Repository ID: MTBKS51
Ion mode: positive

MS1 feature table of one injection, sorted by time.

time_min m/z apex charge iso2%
1.56 913.050 5.1e1 - -
1.56 948.050 4.3e1 - -
1.56 478.011 4.2e1 - -
1.56 796.140 7.7e1 - -
1.56 130.045 7.5e1 - -
1.56 966.975 7.0e1 1 68
1.56 325.086 6.4e1 - -
1.56 683.000 3.9e1 - -
1.57 197.056 1.3e2 - -
1.57 146.068 1.0e2 - -
1.57 493.981 1.0e2 - -
1.57 129.044 4.2e1 - -
1.58 462.020 7.5e1 1 -
1.61 130.054 7.6e1 - -
1.65 326.974 8.9e1 - -
1.66 211.970 1.2e2 - -
1.66 213.974 4.1e1 - -
1.66 215.943 3.7e1 - -
1.67 298.017 3.9e1 - -
1.68 228.975 1.1e2 - -
1.68 228.015 3.8e1 - -
1.69 298.022 4.0e1 - -
1.74 141.964 1.5e2 - -
1.78 113.967 9.2e1 - -
1.80 270.102 8.4e1 - -
1.80 124.045 5.0e1 - -
1.80 186.965 4.4e1 - -
1.84 470.113 7.6e1 - -
1.87 346.059 4.9e1 - -
1.88 484.120 1.5e2 - -
1.88 165.060 1.5e2 - -
1.88 312.137 8.0e1 - -
1.88 136.080 7.1e1 - -
1.88 355.082 6.5e1 - -
1.88 130.055 6.1e1 - -
1.88 615.168 4.6e1 - -
1.89 308.091 1.4e2 - -
1.89 538.130 5.3e1 - -
1.89 241.163 4.7e1 - -
1.90 328.130 4.9e1 - -
1.90 364.124 3.9e1 - -
1.95 414.170 5.0e1 - -
1.97 160.085 1.3e2 - -
1.97 505.994 1.2e2 - -
1.97 583.169 8.7e1 - -
1.97 476.035 4.3e1 - -
1.98 425.028 1.3e2 - -
1.98 426.038 4.4e1 - -
1.99 613.179 5.1e1 1 23
2.00 138.096 8.1e1 1 -
2.00 122.077 4.4e1 - -
2.00 473.218 4.9e1 - -
2.01 412.162 7.0e1 - -
2.03 147.054 6.3e1 - -
2.04 137.069 4.4e1 - -
2.04 613.191 4.1e1 - -
2.05 133.112 4.6e1 - -
2.06 307.093 4.8e1 - -
2.06 392.117 4.6e1 - -
2.07 186.963 5.7e1 - -
2.09 345.138 8.7e1 - -
2.18 124.043 1.7e2 - -
2.18 342.142 7.4e1 - -
2.18 286.104 4.6e1 - -
2.19 291.090 7.4e1 - -
2.19 275.117 5.9e1 - -
2.19 306.048 5.1e1 - -
2.23 229.063 5.9e1 - -
2.27 254.166 9.6e1 - -
2.27 323.071 6.3e1 2 -
2.32 130.014 4.2e1 - -
2.37 129.042 9.5e1 - -
2.37 101.046 5.9e1 - -
2.38 262.996 6.4e1 - -
2.38 245.993 4.5e1 - -
2.38 180.072 9.2e1 - -
2.39 209.050 1.6e2 - -
2.42 164.076 1.1e2 - -
2.43 192.073 4.8e1 - -
2.44 359.009 6.6e1 - -
2.44 138.060 9.8e1 - -
2.44 358.003 7.7e1 - -
2.44 125.028 7.0e1 - -
2.46 130.011 4.0e1 - -
2.49 186.963 6.6e1 - -
2.52 127.044 1.3e2 - -
2.52 311.081 1.1e2 - -
2.52 327.053 1.0e2 - -
2.52 342.007 7.5e1 - -
2.52 109.032 4.8e1 - -
2.52 343.019 4.0e1 - -
2.53 310.082 5.2e1 - -
2.55 241.060 1.6e2 - -
2.56 167.096 1.2e2 - -
2.59 344.095 5.6e1 - -
2.61 128.957 7.2e1 - -
2.64 158.087 1.4e2 1 -
2.64 358.095 1.0e2 1 -
2.64 342.118 6.0e1 - -
2.67 178.097 4.3e1 - -
2.68 158.967 1.9e2 - -
2.70 220.123 1.3e2 - -
2.73 125.027 1.9e2 - -
2.73 282.981 7.6e1 - -
2.75 113.968 1.5e2 - -
2.82 453.061 8.0e1 - -
2.82 283.088 5.3e1 - -
2.82 454.062 5.1e1 - -
2.82 793.095 5.0e1 - -
2.82 188.116 1.7e2 - -
2.82 174.975 4.7e1 - -
2.85 355.115 5.9e1 - -
2.88 158.008 1.1e2 - -
2.88 319.135 4.8e1 - -
2.89 186.962 7.4e1 1 -
2.90 192.147 1.4e2 - -
2.93 570.098 6.6e1 - -
2.95 102.017 4.5e1 - -
2.97 434.019 6.5e1 - -
2.97 285.003 5.8e1 - -
3.00 130.013 4.7e1 - -
3.01 154.994 3.8e1 - -
3.03 130.069 1.2e2 - -
3.04 914.049 6.7e1 - -
3.04 313.933 5.2e1 - -
3.05 474.976 1.9e2 - -
3.05 843.113 1.3e2 - -
3.05 669.000 1.1e2 1 -
3.05 957.178 1.1e2 - -
3.05 326.099 9.9e1 - -
3.05 1091.044 9.6e1 - -
3.05 1037.131 8.8e1 - -
3.05 654.023 8.7e1 - -
3.05 867.067 5.8e1 - -
3.05 738.010 5.5e1 - -
3.05 460.012 5.5e1 - -
3.05 769.966 4.9e1 - -
3.05 897.031 4.8e1 - -
3.05 899.032 4.1e1 - -
3.06 114.040 1.5e2 - -
3.06 181.061 1.2e2 - -
3.06 196.050 8.1e1 - -
3.06 294.107 6.6e1 - -
3.06 358.104 6.3e1 - -
3.06 163.051 5.5e1 - -
3.06 164.045 5.4e1 - -
3.06 1093.052 4.6e1 - -
3.06 959.182 4.5e1 - -
3.06 404.051 4.2e1 - -
3.06 128.057 3.7e1 - -
3.07 485.124 4.5e1 - -
3.07 448.015 4.4e1 - -
3.07 916.050 4.3e1 - -
3.08 160.084 9.8e1 - -
3.08 447.028 5.0e1 - -
3.08 479.980 4.3e1 1 -
3.11 128.957 6.6e1 - -
3.14 342.177 7.1e1 - -
3.14 379.068 4.9e1 - -
3.15 334.040 1.5e2 - -
3.15 702.203 7.1e1 - -
3.15 117.095 6.8e1 - -
3.15 349.113 6.4e1 - -
3.15 332.033 5.3e1 - -
3.18 339.992 6.6e1 - -
3.21 191.040 9.8e1 - -
3.23 205.102 1.8e2 - -
3.26 158.008 1.0e2 - -
3.26 186.962 6.8e1 - -
3.32 393.074 8.8e1 1 -
3.32 423.037 7.9e1 - -
3.32 351.106 4.1e1 - -
3.33 381.144 1.5e2 - -
3.33 737.212 7.7e1 1 -
3.33 368.107 7.0e1 - -
3.33 131.075 6.0e1 - -
3.33 367.101 4.0e1 - -
3.34 548.040 1.8e2 1 24
3.34 494.119 1.3e2 - -
3.34 907.263 1.1e2 - -
3.34 504.994 9.8e1 - -
3.34 871.092 9.0e1 - -
3.34 209.065 8.8e1 - -
3.34 950.039 8.2e1 - -
3.34 352.094 4.4e1 - -
3.34 665.042 4.3e1 - -
3.35 259.125 4.6e1 - -
3.35 185.129 4.5e1 - -
3.35 518.084 3.8e1 - -
3.35 532.069 3.8e1 - -
3.36 467.080 1.3e2 1 -
3.41 354.008 3.8e1 - -
3.42 411.093 9.8e1 - -
3.42 425.086 9.5e1 - -
3.42 186.963 6.3e1 - -
3.42 404.156 1.6e2 - -
3.46 128.957 7.5e1 1 -
3.48 249.094 1.2e2 - -
3.49 154.994 4.0e1 - -
3.51 186.962 7.3e1 - -
3.53 369.122 1.2e2 - -
3.61 539.135 5.6e1 - -
3.68 369.123 1.9e2 - -
3.71 353.138 8.8e1 - -
3.72 102.017 5.4e1 - -
3.72 372.124 3.8e1 - -
3.73 440.151 1.6e2 - -
3.73 356.128 9.1e1 - -
3.73 490.003 6.4e1 - -
3.73 210.072 5.7e1 - -
3.73 794.129 5.0e1 - -
3.74 409.033 9.6e1 - -
3.74 182.066 6.2e1 - -
3.75 369.117 1.2e2 - -
3.81 673.126 1.6e2 - -
3.81 325.114 8.5e1 - -
3.81 432.196 4.2e1 - -
3.82 411.091 1.9e2 - -
3.82 207.422 1.6e2 - -
3.82 175.045 1.5e2 - -
3.82 487.054 1.5e2 1 -
3.82 409.114 1.5e2 1 -
3.82 549.179 1.4e2 - -
3.82 414.085 1.1e2 - -
3.82 1059.235 1.1e2 - -
3.82 602.095 9.1e1 - -
3.82 378.030 9.0e1 - -
3.82 369.122 8.9e1 - -
3.82 994.258 7.4e1 - -
3.82 373.119 6.3e1 - -
3.82 792.716 4.9e1 - -
3.82 459.065 4.6e1 - -
3.82 798.213 4.5e1 - -
3.82 599.649 4.3e1 - -
3.82 675.127 4.0e1 - -
3.82 349.074 3.7e1 - -
3.83 773.232 1.3e2 - -
3.84 921.116 7.6e1 - -
3.84 923.119 4.7e1 - -
3.85 919.116 1.8e2 - -
3.86 532.999 1.6e2 1 30
3.86 877.182 6.6e1 - -
3.86 403.124 6.2e1 - -
3.86 382.104 6.0e1 - -
3.86 239.074 5.5e1 - -
3.86 452.038 8.4e1 - -
3.86 308.116 6.3e1 - -
3.86 385.123 5.4e1 - -
3.86 269.061 4.3e1 - -
3.87 595.172 5.3e1 - -
3.88 757.210 9.1e1 - -
3.91 102.016 4.1e1 - -
3.92 102.020 5.4e1 - -
3.94 373.135 8.6e1 - -
3.95 741.228 7.5e1 - -
3.96 425.089 1.6e2 - -
3.96 224.075 7.0e1 - -
3.97 411.090 1.1e2 - -
3.97 409.114 1.0e2 - -
3.97 208.076 9.9e1 - -
3.97 386.124 9.5e1 - -
3.97 449.109 5.1e1 - -
3.97 432.186 4.2e1 - -
3.97 226.087 3.8e1 - -
3.97 175.045 3.7e1 - -
3.97 338.016 6.6e1 - -
3.97 309.060 4.0e1 - -
3.98 341.142 6.7e1 1 -
3.99 154.991 4.1e1 - -
4.01 440.115 1.2e2 - -
4.01 387.204 1.0e2 - -
4.01 225.154 8.2e1 - -
4.01 409.185 5.3e1 - -
4.01 182.983 3.9e1 - -
4.02 373.134 5.8e1 - -
4.02 189.132 3.8e1 - -
4.03 355.122 5.7e1 - -
4.03 538.186 5.3e1 - -
4.08 186.964 8.1e1 - -
4.09 757.216 1.6e2 1 14
4.14 154.996 4.6e1 - -
4.15 207.071 1.7e2 - -
4.16 104.037 4.1e1 - -
4.17 325.062 7.7e1 - -
4.19 193.057 1.0e2 - -
4.19 353.174 7.9e1 - -
4.21 164.025 6.7e1 - -
4.25 162.059 4.8e1 - -
4.25 598.165 4.2e1 - -
4.25 648.078 7.5e1 - -
4.26 377.053 6.8e1 - -
4.26 376.047 6.4e1 - -
4.27 127.043 9.5e1 - -
4.27 231.055 8.6e1 - -
4.27 182.980 3.9e1 - -
4.28 340.165 1.5e2 - -
4.29 449.112 1.2e2 - -
4.31 625.176 5.2e1 - -
4.32 160.080 8.9e1 - -
4.34 237.198 8.6e1 - -
4.36 741.222 1.2e2 1 13
4.36 575.173 8.6e1 - -
4.37 186.962 8.7e1 - -
4.41 443.303 1.5e2 - -
4.41 512.207 4.7e1 - -
4.42 154.996 4.0e1 - -
4.43 535.003 4.6e1 - -
4.43 402.130 3.7e1 - -
4.44 130.069 1.8e2 1 -
4.44 452.040 9.6e1 - -
4.44 206.055 7.3e1 - -
4.44 239.072 6.0e1 - -
4.44 177.055 5.4e1 - -
4.44 558.197 5.1e1 - -
4.44 453.037 5.1e1 - -
4.44 534.989 4.9e1 - -
4.44 535.995 4.2e1 - -
4.44 877.181 4.1e1 - -
4.44 502.991 3.7e1 - -
4.46 799.337 1.6e2 - -
4.46 815.333 3.7e1 1 -
4.47 154.992 4.7e1 - -
4.52 741.228 8.5e1 - -
4.54 441.123 8.3e1 - -
4.54 827.305 3.7e1 - -
4.55 165.132 5.9e1 - -
4.59 528.059 1.2e2 - -
4.59 674.115 1.1e2 - -
4.59 1065.186 4.1e1 - -
4.60 632.083 1.3e2 1 -
4.60 287.060 4.3e1 - -
4.60 601.150 3.7e1 - -
4.62 130.971 1.0e2 1 -
4.64 503.195 5.4e1 - -
4.65 128.956 7.9e1 - -
4.65 110.022 4.5e1 - -
4.68 219.107 6.8e1 - -
4.68 540.241 4.4e1 - -
4.69 783.306 7.8e1 - -
4.72 374.151 6.6e1 - -
4.74 237.119 5.6e1 - -
4.74 154.997 3.9e1 - -
4.77 113.968 1.5e2 1 -
4.78 558.285 1.2e2 - -
4.78 355.119 8.6e1 - -
4.78 111.984 3.9e1 - -
4.78 325.116 3.7e1 - -
4.79 355.127 7.1e1 - -
4.79 186.962 8.3e1 - -
4.85 350.015 1.4e2 - -
4.85 435.032 7.1e1 - -
4.86 392.046 1.6e2 - -
4.86 436.035 1.5e2 1 -
4.86 601.065 6.2e1 1 -
4.86 1061.142 5.9e1 - -
4.86 766.108 3.8e1 - -
4.87 633.108 1.7e2 - -
4.87 700.157 1.7e2 - -
4.87 1073.161 1.5e2 - -
4.87 1079.155 1.4e2 1 29
4.87 513.096 1.4e2 - -
4.87 379.048 1.4e2 - -
4.87 363.074 1.3e2 - -
4.87 1413.233 1.3e2 - -
4.87 1038.266 1.3e2 1 -
4.87 531.111 1.1e2 - -
4.87 695.144 9.4e1 - -
4.87 547.144 9.1e1 - -
4.87 663.122 8.5e1 - -
4.87 373.080 8.0e1 - -
4.87 391.071 7.9e1 - -
4.87 700.628 7.8e1 - -
4.87 733.090 7.6e1 - -
4.87 1361.311 7.2e1 - -
4.87 1070.160 6.5e1 - -
4.87 885.203 6.4e1 - -
4.87 499.076 5.6e1 - -
4.87 870.167 5.0e1 - -
4.87 589.118 4.8e1 - -
4.87 1074.656 4.5e1 - -
4.87 1383.272 4.5e1 - -
4.87 426.163 4.1e1 - -
4.87 661.135 3.9e1 - -
4.88 1414.231 1.9e2 - -
4.88 383.115 1.5e2 1 -
4.88 1019.221 1.4e2 1 -
4.88 1059.140 1.4e2 - -
4.88 209.084 1.4e2 - -
4.88 719.116 1.4e2 - -
4.88 545.128 1.3e2 - -
4.88 503.119 1.0e2 - -
4.88 331.123 9.4e1 - -
4.88 369.099 9.1e1 1 -
4.88 696.164 8.1e1 1 -
4.88 664.129 6.6e1 - -
4.88 1043.204 6.2e1 - -
4.88 226.088 6.1e1 - -
4.88 1072.154 5.8e1 - -
4.88 372.128 5.4e1 - -
4.88 356.081 5.2e1 - -
